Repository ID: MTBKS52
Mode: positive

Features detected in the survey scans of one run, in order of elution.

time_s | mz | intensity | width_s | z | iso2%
766 | 407.352 | 1.4e1 | 4 | - | -
766 | 145.961 | 1.8e1 | 5 | - | -
766 | 102.135 | 8.1e0 | 3 | - | -
767 | 101.068 | 1.0e1 | 5 | - | -
767 | 195.999 | 6.1e0 | 5 | - | -
767 | 248.873 | 4.1e0 | 4 | - | -
768 | 556.438 | 5.1e0 | 4 | - | -
768 | 141.985 | 3.4e1 | 3 | - | -
769 | 340.362 | 2.9e1 | 5 | - | -
769 | 101.073 | 1.7e1 | 16 | - | -
769 | 282.914 | 3.0e0 | 4 | - | -
769 | 143.962 | 3.5e1 | 6 | - | -
769 | 182.980 | 3.0e1 | 4 | - | -
769 | 178.998 | 7.1e0 | 4 | - | -
770 | 110.020 | 3.0e1 | 40 | - | -
770 | 158.967 | 2.5e1 | 11 | - | -
770 | 117.960 | 1.4e1 | 6 | - | -
770 | 438.382 | 6.1e0 | 3 | - | -
770 | 509.292 | 1.3e1 | 7 | - | -
771 | 114.020 | 1.0e1 | 4 | - | -
771 | 102.513 | 7.1e0 | 5 | - | -
771 | 141.962 | 4.0e1 | 5 | - | -
771 | 517.373 | 6.1e0 | 6 | - | -
772 | 112.522 | 2.6e1 | 15 | - | -
772 | 140.964 | 1.2e1 | 6 | - | -
772 | 102.096 | 1.1e1 | 3 | - | -
772 | 187.984 | 6.1e0 | 6 | - | -
773 | 182.974 | 3.4e1 | 4 | - | -
773 | 113.969 | 2.8e1 | 5 | - | -
773 | 391.301 | 5.1e0 | 4 | - | -
773 | 149.032 | 5.1e0 | 5 | - | -
773 | 482.422 | 5.1e0 | 5 | - | -
773 | 149.931 | 4.1e0 | 3 | - | -
774 | 107.078 | 6.1e0 | 3 | - | -
774 | 138.973 | 5.6e0 | 4 | - | -
774 | 103.959 | 4.1e0 | 8 | - | -
774 | 114.016 | 7.1e0 | 4 | - | -
774 | 482.396 | 4.1e0 | 5 | - | -
775 | 186.982 | 2.5e1 | 6 | - | -
775 | 115.968 | 2.8e1 | 20 | - | -
